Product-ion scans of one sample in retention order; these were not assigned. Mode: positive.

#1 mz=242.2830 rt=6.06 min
242.281:100 184.077:29 197.060:29 111.076:24 115.998:21 229.159:21 137.094:20 207.131:19 125.033:18 183.061:17 125.067:15 181.076:12 170.101:11 232.946:10 208.122:7 197.127:6 203.049:4

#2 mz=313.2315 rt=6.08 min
313.231:100 296.043:30 105.033:27 118.002:24 265.089:23 97.104:20 103.081:20 149.057:20 191.076:20 200.024:19 219.033:19 227.936:18 256.260:18 271.172:17 284.975:16 287.143:16 278.857:16 311.260:16

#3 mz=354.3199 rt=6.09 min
141.992:100 191.934:87 99.066:76 331.291:71 331.325:71 216.926:70 121.066:67 195.126:67 132.987:66 254.027:65 287.241:63 128.944:62 221.195:61 322.309:56 324.325:55 328.235:54 89.073:52 177.128:52

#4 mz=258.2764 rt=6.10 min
258.275:100 158.124:56 103.077:56 228.104:54 236.919:52 194.976:52 187.869:45 106.041:44 122.860:41 121.115:34 175.000:33 239.044:33 235.919:30 186.974:29 246.999:14 197.194:8

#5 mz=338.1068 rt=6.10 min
247.987:100 313.206:100 152.101:88 298.082:80 336.214:77 205.025:72 275.983:72 320.676:70 131.887:68 262.091:68 235.071:65 297.040:65 302.191:64 261.084:58 272.956:57 125.031:55 191.098:55 331.210:54

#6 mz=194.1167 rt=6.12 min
183.067:100 124.088:77 176.093:74 177.121:74 87.042:70 179.070:66

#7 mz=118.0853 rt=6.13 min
118.085:100 78.891:16

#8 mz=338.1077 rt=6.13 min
211.107:100 141.829:98 159.010:88 280.802:88 299.165:86 281.199:85 291.118:77 288.047:70 338.113:70 185.084:68 336.218:68 223.136:67 301.165:65 283.022:64 218.081:62 277.014:56 116.925:48 301.945:38

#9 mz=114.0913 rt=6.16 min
114.091:100 111.514:25

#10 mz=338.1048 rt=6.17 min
336.195:100 82.945:88 141.001:88 257.738:85 125.032:84 294.097:81 214.986:80 281.802:69 128.976:66 297.118:63 315.991:59 201.903:58 319.282:58 208.102:57 317.215:57 197.038:50 296.232:50 333.224:50

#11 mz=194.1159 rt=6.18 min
176.991:100 135.051:97 159.010:92 134.011:89 152.032:83 98.984:78 151.968:74 95.046:69 152.962:48 171.103:37

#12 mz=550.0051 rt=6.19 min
527.011:100 528.004:97 518.989:94 519.021:66 507.487:62 540.508:62 526.967:58 451.493:55 365.086:51 499.570:50 507.992:50 152.061:49 531.472:49 479.919:47 528.982:46 500.107:44 358.119:43 469.111:42

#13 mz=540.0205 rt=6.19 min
507.493:100 508.001:94 498.474:85 498.506:77 509.996:70 529.480:51 489.895:50 451.468:48 348.965:47 386.463:47 510.515:47 424.480:46 442.508:46 95.011:45 517.012:45 500.001:44 520.022:44 531.481:44

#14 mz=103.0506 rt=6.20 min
79.021:100 88.020:60 103.053:53 84.959:14

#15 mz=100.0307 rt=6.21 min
98.019:100 88.025:51 90.522:26 81.431:4

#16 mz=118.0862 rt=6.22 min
118.084:100 112.950:20 85.946:10

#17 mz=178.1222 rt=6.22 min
178.120:100 116.983:44 162.009:29 116.017:24 149.056:13

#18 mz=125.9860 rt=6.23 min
105.959:100 120.979:95 84.957:73

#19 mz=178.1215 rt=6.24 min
178.118:100 175.126:55 119.047:43 101.105:41 132.930:41 91.054:37 119.093:37 166.055:35 137.921:20

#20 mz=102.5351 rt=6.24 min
88.024:100 79.017:69 97.025:49 84.102:30 84.964:28 91.028:21 100.021:20 88.054:7

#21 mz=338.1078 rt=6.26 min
285.263:100 127.111:87 338.104:87 181.028:80 225.088:75 277.223:75 273.344:74 285.102:72 319.126:71 80.947:70 297.132:67 316.939:67 125.026:63 207.991:62 235.135:62 217.911:55 316.023:54 159.005:51

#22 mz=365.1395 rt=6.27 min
365.139:100 278.897:36 246.087:36 345.188:35 322.373:34 313.093:33 362.205:31 313.984:29 247.077:27 267.083:26 82.031:25 231.071:25 292.031:25 168.033:24 359.257:24 288.972:23 260.818:22 312.995:20

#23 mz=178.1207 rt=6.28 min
178.120:100 168.970:48 135.944:41 137.094:41 128.951:25 119.043:23 125.071:23 76.928:22 163.994:20

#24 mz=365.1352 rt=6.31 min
365.131:100 314.044:86 248.971:46 305.740:44 244.095:41 197.013:37 337.889:36 275.079:29 323.262:29 115.111:28 321.104:28 359.238:27 363.197:27 187.020:24 316.072:24 197.038:22 276.141:22 316.918:21

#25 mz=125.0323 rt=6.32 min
88.955:100

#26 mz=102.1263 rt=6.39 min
88.024:100 97.028:33 79.019:33 102.127:23 100.034:15 93.036:13 88.097:3

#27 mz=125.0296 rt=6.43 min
84.959:100 83.060:48

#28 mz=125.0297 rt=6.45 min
104.906:100 125.031:96 80.890:92 84.957:84

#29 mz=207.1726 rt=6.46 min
151.108:100 168.069:55 164.955:52 152.114:51 189.122:51 107.083:46 150.065:46 184.998:46 151.131:45 148.089:40 195.117:40 184.973:38 118.885:38 162.002:36 197.063:32 91.054:19 143.994:14

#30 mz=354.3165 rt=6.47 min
331.303:100 281.142:62 273.337:60 293.004:56 293.256:52 337.162:51 187.986:49 241.960:49 97.993:46 227.082:45 304.195:45 332.306:45 354.317:45 317.112:44 338.338:44 229.083:44 125.080:43 141.110:43

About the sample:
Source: Homo sapiens
Acquired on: maXis
Study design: Forensic study of skin chemistry from swabs of volunteers' hands (fingers and palm) and of their personal objects such as phones, keys and wallets. Samples come from many healthy volunteers, analysed by LC-MS/MS.
Sample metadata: method: C18 reverse phase, ESI positive, maXis Impact HD; extract: ethanol-water (1:1); material: skin swab, pinky finger
Title: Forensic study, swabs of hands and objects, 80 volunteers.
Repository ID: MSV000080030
